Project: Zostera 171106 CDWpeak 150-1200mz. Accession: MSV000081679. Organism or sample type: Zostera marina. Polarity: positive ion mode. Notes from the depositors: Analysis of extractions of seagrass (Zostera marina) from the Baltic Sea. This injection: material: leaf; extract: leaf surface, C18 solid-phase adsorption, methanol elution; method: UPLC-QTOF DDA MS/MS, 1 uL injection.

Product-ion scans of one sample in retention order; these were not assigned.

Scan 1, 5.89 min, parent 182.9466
150.9034,241 151.0799,353 155.0835,379 155.0936,1000 166.9884,483 169.1019,241

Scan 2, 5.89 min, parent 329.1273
177.0904,623 217.8582,631 246.8560,470 246.8652,1000 247.8971,922 248.0542,591 249.8345,442 291.0702,686 291.1411,449 310.2777,938

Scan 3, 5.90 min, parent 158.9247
158.0028,203 158.0968,449 158.1533,1000 158.9584,46 158.9702,27 159.0124,10 159.0804,31 159.0991,86 159.1203,32 159.1564,95

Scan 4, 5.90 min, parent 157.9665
157.0816,25 157.0999,20 157.1078,27 158.0012,197 158.0649,7 158.0956,500 158.1180,13 158.1533,1000 158.1897,8

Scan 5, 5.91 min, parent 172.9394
158.0039,1000 159.0038,73 159.1060,123 169.9145,92

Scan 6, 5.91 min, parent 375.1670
210.1555,547 214.0139,600 239.0817,707 258.1698,547 292.9094,533 295.8106,600 295.8763,560 295.9802,1000 334.1682,640 337.1129,613

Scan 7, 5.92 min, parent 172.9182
157.9779,120 157.9995,1000 158.0075,376 159.1058,95 160.1157,90

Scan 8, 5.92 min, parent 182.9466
151.0732,1000 152.0769,221 165.1525,246 165.9892,608 166.1146,525 167.9760,230

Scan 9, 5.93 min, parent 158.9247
154.0439,1000 157.0917,1000

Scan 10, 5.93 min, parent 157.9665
150.1087,1000

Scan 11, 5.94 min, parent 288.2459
170.1504,52 206.9193,57 207.1438,74 247.1795,1000 248.1700,52 248.1822,65 248.9175,53 249.1512,173 251.0432,56 251.1639,59

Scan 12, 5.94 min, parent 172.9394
154.0590,32 155.1103,26 155.9777,66 156.1351,34 158.0017,1000 158.9598,131 159.0055,32 159.0693,27 160.0488,28 170.8790,43

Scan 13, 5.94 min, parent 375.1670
243.0515,719 248.0573,594 258.9003,687 274.1951,953 278.9008,594 296.8960,875 297.0854,640 314.0877,640 334.1894,1000 356.0861,687

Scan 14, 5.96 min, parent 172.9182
152.0651,222 153.0683,116 154.1176,101 157.9689,150 157.9971,578 158.0053,1000 158.1148,155 158.9638,106 159.0066,92

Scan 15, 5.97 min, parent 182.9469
155.0874,1000 158.9473,506 163.8059,306 165.0604,824 170.0999,542 178.9144,318

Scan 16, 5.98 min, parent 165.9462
155.9724,1000

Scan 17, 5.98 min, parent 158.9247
157.0894,1000

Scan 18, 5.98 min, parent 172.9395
155.0822,109 155.9680,59 158.0019,1000 158.9586,165 159.0049,91 159.0463,54 159.0762,47 159.1056,116

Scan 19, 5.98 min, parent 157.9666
156.0320,958 156.0435,1000

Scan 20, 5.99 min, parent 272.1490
189.9707,1000

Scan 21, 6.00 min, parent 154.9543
154.0067,61 154.0625,191 154.0733,382 154.1231,89 154.1584,76 154.9592,57 154.9893,1000 155.0780,124 155.1020,73 155.1095,158

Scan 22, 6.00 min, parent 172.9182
155.0433,36 155.0893,51 157.0740,66 157.9800,36 158.0012,1000 159.1075,71 169.8531,39

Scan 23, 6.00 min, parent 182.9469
150.9939,333 151.0721,440 155.9553,1000 159.9688,286 164.0753,405 165.0493,702 166.0829,286 167.0071,333

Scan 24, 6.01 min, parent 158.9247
151.0478,1000 155.1766,1000

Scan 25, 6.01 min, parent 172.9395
154.9893,64 154.9983,80 157.0931,80 158.0045,1000

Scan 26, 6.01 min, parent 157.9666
155.1407,1000

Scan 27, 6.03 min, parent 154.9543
153.0673,1000

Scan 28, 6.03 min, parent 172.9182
151.9651,41 153.1067,61 155.0626,63 157.1028,45 158.0057,1000 159.1046,43

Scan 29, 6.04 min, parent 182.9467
151.0759,905 153.0099,952 155.9740,786 156.0714,786 167.0729,1000 167.9830,571 169.1208,691 178.0337,691 178.9899,786 179.9931,691

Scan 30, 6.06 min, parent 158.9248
155.1993,1000

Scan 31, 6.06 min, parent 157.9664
156.9796,14 156.9979,12 157.0800,26 157.1000,17 157.1061,11 157.1353,9 158.0008,292 158.0666,9 158.0971,1000 158.1532,842

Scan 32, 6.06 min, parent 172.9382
154.0499,45 156.0524,145 158.0014,1000 164.9888,42

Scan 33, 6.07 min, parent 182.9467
154.1039,654 155.0840,1000 157.0897,673 165.0488,636 165.1202,600 165.9242,709 167.0191,636

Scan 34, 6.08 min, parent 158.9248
155.0034,1000

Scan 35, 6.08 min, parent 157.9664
156.9875,7 157.0618,10 157.0812,19 157.0883,24 157.0994,13 157.1114,12 158.0022,303 158.0964,1000 158.1538,447

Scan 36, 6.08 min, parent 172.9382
151.9961,87 154.0338,55 155.0849,60 155.1069,55 157.9994,1000 158.9640,55 159.0745,60 159.1035,57 159.1106,48 168.9966,53

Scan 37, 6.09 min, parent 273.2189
190.9444,224 191.9649,235 193.9231,367 194.9494,269 231.9522,254 233.1185,213 235.1716,316 256.2626,1000 257.2686,357 273.2190,411

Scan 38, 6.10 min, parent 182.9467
151.0726,1000 153.1314,453 153.9659,638 155.0857,985 164.1005,907 175.9874,520

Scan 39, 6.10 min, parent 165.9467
155.9730,1000

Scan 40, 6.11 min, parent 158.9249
158.0019,502 158.0962,1000 158.1221,13 158.1552,813 158.9615,42 159.0762,22 159.1002,271 159.1138,46 159.1544,80 159.1631,68

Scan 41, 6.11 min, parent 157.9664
157.0558,7 157.0695,7 157.0830,50 157.0979,17 157.1060,30 158.0029,367 158.0957,1000 158.1206,42 158.1530,574

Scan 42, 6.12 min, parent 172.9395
152.0449,45 154.9865,91 156.0398,45 157.1037,39 158.0042,1000 158.0943,104 159.0125,71

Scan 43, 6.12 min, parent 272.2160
160.0372,251 189.9700,1000 190.9748,453 212.0060,262 230.9783,272 231.1871,262 232.8703,347 234.2087,272 235.1656,382 255.1698,251

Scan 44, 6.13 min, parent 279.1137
195.9119,1000 197.8946,217 199.9946,251 201.0467,539 213.8907,530 219.1422,254 238.9774,509 239.1421,347 241.8854,822 261.2256,327

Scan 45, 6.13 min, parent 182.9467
151.0702,729 151.0768,1000 165.0473,641 167.9721,808 180.1484,808 180.2163,725

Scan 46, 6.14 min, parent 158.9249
156.0838,1000 157.2062,606

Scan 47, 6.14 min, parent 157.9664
155.0739,644 155.1384,1000 156.0722,511

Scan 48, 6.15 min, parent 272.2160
185.0094,573 189.9756,614 190.9477,1000 190.9732,594 193.9704,521 230.2543,706 231.0222,719 234.2035,552 234.9208,968 254.2858,594

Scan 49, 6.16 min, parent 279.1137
195.9146,1000 196.9755,219 201.0489,742 213.8893,364 238.9758,446 239.1422,315 239.8893,253 239.9520,272 240.9797,572 241.8836,796

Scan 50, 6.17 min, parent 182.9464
153.9541,634 154.9888,853 155.0747,658 155.9969,708 159.9667,661 167.1023,683 178.9950,1000 181.1035,927

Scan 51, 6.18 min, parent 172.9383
154.9859,143 158.0015,1000 158.0990,176

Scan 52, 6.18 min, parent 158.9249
155.0942,955 155.1190,1000

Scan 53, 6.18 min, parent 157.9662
153.9955,1000

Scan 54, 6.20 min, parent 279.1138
195.9053,63 200.0037,57 201.0455,114 213.8952,48 235.1693,82 236.1716,1000 237.1751,117 238.9785,64 241.8865,245 262.1130,535

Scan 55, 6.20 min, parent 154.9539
154.0343,289 154.0672,226 154.0821,226 154.0918,136 154.1525,181 154.9880,841 154.9963,220 155.0832,1000 155.1078,542 155.1199,591

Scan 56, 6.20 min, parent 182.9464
151.0747,1000 155.0465,588 164.0666,803 165.1245,510 165.9861,529

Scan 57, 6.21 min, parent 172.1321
152.9658,159 156.0901,105 156.9800,93 158.0038,1000

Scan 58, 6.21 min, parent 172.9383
155.0332,83 157.0669,75 157.0974,87 158.0022,1000 158.0386,119 158.0788,91 160.0932,69

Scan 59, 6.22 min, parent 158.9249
157.9986,171 158.0086,124 158.0960,1000 158.1515,253 158.1606,127 159.0844,71 159.0971,82 159.1049,112 159.1158,134 159.1564,52

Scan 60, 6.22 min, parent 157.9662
156.0807,1000

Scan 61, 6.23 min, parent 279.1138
184.0343,235 191.1415,448 195.9121,595 201.0449,1000 208.1574,562 223.1274,203 235.1720,237 236.1724,752 240.9766,352 241.8863,609

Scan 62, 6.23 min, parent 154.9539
153.9957,700 154.0175,575 154.0600,337 154.1582,337 154.9899,718 154.9964,677 155.0428,300 155.0863,1000 155.1397,413 155.1605,462

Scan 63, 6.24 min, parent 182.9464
150.0774,535 151.9789,558 165.0470,1000 166.0502,558 169.1026,721

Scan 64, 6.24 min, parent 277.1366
195.9055,115 195.9152,265 201.0451,82 208.1611,306 218.9259,77 235.1698,1000 236.9398,65 238.9744,89 239.1460,87 277.1406,160

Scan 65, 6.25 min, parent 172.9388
153.0914,151 153.9991,56 154.1182,136 154.9652,56 158.0043,1000 171.1021,62

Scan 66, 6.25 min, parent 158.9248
155.1740,1000 156.0713,857

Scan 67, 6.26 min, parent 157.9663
155.1069,1000

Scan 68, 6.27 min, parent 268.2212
158.1565,366 189.9706,1000 199.1108,455 221.1975,492 228.0605,418 229.0870,455 229.1028,869 231.0136,361 231.0223,503 238.2511,463

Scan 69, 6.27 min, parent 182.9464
151.0793,727 151.9693,351 153.0933,338 155.0840,351 155.0941,1000 165.0558,597

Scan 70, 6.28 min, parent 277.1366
151.9220,136 195.9129,1000 199.0197,105 201.0463,418 208.1582,133 218.9339,99 219.9317,101 235.1698,829 236.9474,150 238.9787,182

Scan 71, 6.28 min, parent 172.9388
155.0798,60 158.0043,1000 158.0897,54 159.0053,69

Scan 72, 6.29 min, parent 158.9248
155.1180,514 157.0913,1000

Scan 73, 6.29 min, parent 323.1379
159.1192,113 203.1807,197 213.1640,584 231.1739,1000 232.1776,108 241.8833,254 284.0595,115 285.0999,342 285.1695,142 305.2088,138

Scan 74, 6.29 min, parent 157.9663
155.1949,1000

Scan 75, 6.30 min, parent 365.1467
263.1679,399 268.9082,613 275.8633,435 283.9514,723 283.9691,531 285.0848,392 285.1009,713 345.1577,709 347.2434,473 365.1471,1000

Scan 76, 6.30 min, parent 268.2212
177.0942,408 187.0245,440 188.9764,424 189.9716,488 228.2364,1000 229.0335,528 229.8769,400 251.2075,512 253.1790,616 254.2531,448

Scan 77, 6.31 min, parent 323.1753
157.0981,40 171.1116,42 171.1203,43 189.1616,50 203.1795,163 204.1838,41 213.1637,483 231.1745,1000 232.1799,134 285.1044,76

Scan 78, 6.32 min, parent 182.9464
151.0711,1000 151.9690,293 153.9987,613

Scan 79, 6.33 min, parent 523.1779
177.0643,485 247.0911,475 310.8721,384 377.0657,515 381.2624,1000 411.1763,374 413.4311,596 455.2863,364 504.3324,364 508.2719,535

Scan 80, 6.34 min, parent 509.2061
226.0172,767 367.0812,719 385.8269,534 393.7112,1000 393.8072,495 400.1693,427 426.1412,709 433.2844,446 436.9741,456 467.2258,505

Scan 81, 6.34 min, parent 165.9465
155.9788,1000

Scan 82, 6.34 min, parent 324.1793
213.1618,243 231.1711,123 231.1828,128 241.8864,234 243.8855,158 244.8917,174 245.8786,236 285.1019,1000 285.1703,219 286.1046,135

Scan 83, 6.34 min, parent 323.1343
213.1594,173 231.1768,335 241.8882,410 243.8925,217 251.1644,180 265.8771,164 285.0916,252 285.1065,1000 285.1574,159 286.1674,168

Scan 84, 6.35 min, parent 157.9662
156.9935,15 157.0738,9 157.0859,9 157.0940,18 157.1097,18 157.1190,8 158.0011,361 158.0950,1000 158.1519,539

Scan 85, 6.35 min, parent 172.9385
151.9970,90 152.9662,107 158.0030,1000 158.9624,166 159.0065,111 171.0361,115

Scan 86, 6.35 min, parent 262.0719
165.9010,169 179.9224,142 183.9186,145 184.0257,593 202.9270,136 208.1065,151 221.9185,106 223.9078,365 245.1976,124 262.0749,1000

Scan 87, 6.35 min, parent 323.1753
184.0332,135 231.1834,260 241.8847,391 243.8845,447 284.0573,199 285.0876,275 285.1023,1000 285.1693,278 286.1099,206 306.9012,144

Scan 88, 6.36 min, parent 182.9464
150.0658,163 150.9976,417 151.0715,1000 151.9827,189 165.0475,169 165.0841,196 165.0961,196 166.1316,163

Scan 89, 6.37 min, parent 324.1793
174.9915,672 184.0331,115 231.1725,119 232.1746,95 243.8846,267 250.9993,93 284.0547,255 285.1042,1000 285.1750,151 286.1069,155

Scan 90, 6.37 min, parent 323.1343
174.9850,153 213.1634,209 231.1771,123 241.8856,398 243.8828,301 283.2246,119 284.3031,120 285.1036,1000 285.1638,176 286.1104,132

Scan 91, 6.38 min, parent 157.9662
157.0781,22 157.0907,29 157.1014,16 157.1084,9 157.1243,22 158.0021,363 158.0942,1000 158.1537,347

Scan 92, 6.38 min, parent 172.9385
155.0670,53 155.0903,116 156.0790,58 157.0832,53 157.1037,53 158.0009,1000 159.0074,194 159.1170,55 159.8216,72 166.9987,75

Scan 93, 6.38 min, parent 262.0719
149.9966,205 151.9259,467 180.0533,198 184.0177,216 184.0259,541 184.0353,420 201.0975,232 201.1427,323 209.1206,411 223.9097,1000

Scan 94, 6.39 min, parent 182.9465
151.0734,1000 155.0869,544 159.9664,544 182.9468,277

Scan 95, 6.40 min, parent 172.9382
154.9942,45 155.1008,80 156.0807,71 158.0017,1000 159.1215,83 164.1553,47 170.8141,67

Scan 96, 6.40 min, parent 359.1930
317.1365,1000 318.1399,165

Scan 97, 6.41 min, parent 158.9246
153.0241,1000

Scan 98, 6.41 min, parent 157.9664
156.0821,1000

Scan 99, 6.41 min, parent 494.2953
193.8022,600 199.0066,739 242.8844,862 251.0459,616 295.0773,816 339.1261,662 341.1601,677 375.1965,662 411.1847,1000 418.9302,616

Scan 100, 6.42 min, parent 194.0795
151.9824,442 152.9764,230 153.9453,166 153.9566,185 153.9657,130 154.9664,754 154.9845,160 154.9933,97 155.9750,1000 156.9651,218

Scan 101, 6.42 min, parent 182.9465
151.0763,857 155.0904,595 178.9958,1000

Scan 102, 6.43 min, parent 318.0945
199.1401,318 203.1042,262 205.1622,306 220.8711,270 222.1377,246 237.8545,267 237.8632,321 238.8391,391 261.0785,427 277.1781,1000

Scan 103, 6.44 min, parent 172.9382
153.0538,102 155.1078,102 157.0921,107 157.9983,906 158.0101,1000 158.9696,113

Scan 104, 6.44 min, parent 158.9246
156.8004,1000 157.0549,905 157.0806,905

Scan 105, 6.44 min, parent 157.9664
156.9909,12 157.0114,8 157.0421,8 157.0660,15 157.0965,48 157.9303,18 158.0024,353 158.0660,8 158.0953,1000 158.1534,495

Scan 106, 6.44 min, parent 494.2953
199.1278,918 247.7790,1000 303.1123,623 337.0493,738 345.7542,950 392.2523,639 394.1181,623 412.1853,672 415.1306,705 475.2583,869

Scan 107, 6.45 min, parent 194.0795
151.9779,484 152.0377,117 152.9775,147 153.0098,209 153.9591,610 154.9657,766 154.9902,452 155.9723,1000 156.9653,247 178.9944,82

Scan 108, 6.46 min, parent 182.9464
164.9510,610 165.0813,732 165.1109,610 166.0556,1000 170.1038,878 178.2023,902 178.9947,634

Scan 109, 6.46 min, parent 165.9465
155.9737,1000

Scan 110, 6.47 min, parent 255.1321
171.1168,176 182.1078,103 195.1156,189 197.1321,1000 199.1109,147 211.1472,432 212.1548,459 213.1643,649 216.0476,117 237.1644,248

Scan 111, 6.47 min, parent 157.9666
157.0045,8 157.0336,8 157.0998,198 158.0032,426 158.0465,13 158.0678,10 158.0961,1000 158.1205,8 158.1528,489

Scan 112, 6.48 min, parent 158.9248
157.0978,1000

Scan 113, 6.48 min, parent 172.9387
154.8964,105 157.9994,1000 158.1147,353 158.9613,188 159.0091,83 159.1015,170 160.0738,231 171.0923,83

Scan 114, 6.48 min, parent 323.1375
215.1848,170 241.8882,207 243.8863,266 265.8739,159 284.1003,145 285.1017,1000 285.1376,161 285.1689,209 286.1014,144 323.1334,288

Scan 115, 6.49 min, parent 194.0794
151.9796,418 152.9631,99 152.9861,125 153.0116,132 153.9592,486 153.9806,91 154.9658,742 154.9902,317 155.9729,1000 156.9638,100

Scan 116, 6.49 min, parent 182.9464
158.1562,968 162.0811,1000 162.9675,688 167.1111,781 169.1006,1000 175.8535,688

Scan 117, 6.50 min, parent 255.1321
163.0578,79 197.1303,77 212.1152,65 213.1272,1000 215.1315,67 216.0433,77 217.0028,176 217.0114,91 217.1238,68 237.1598,73

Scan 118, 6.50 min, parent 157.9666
154.1201,1000
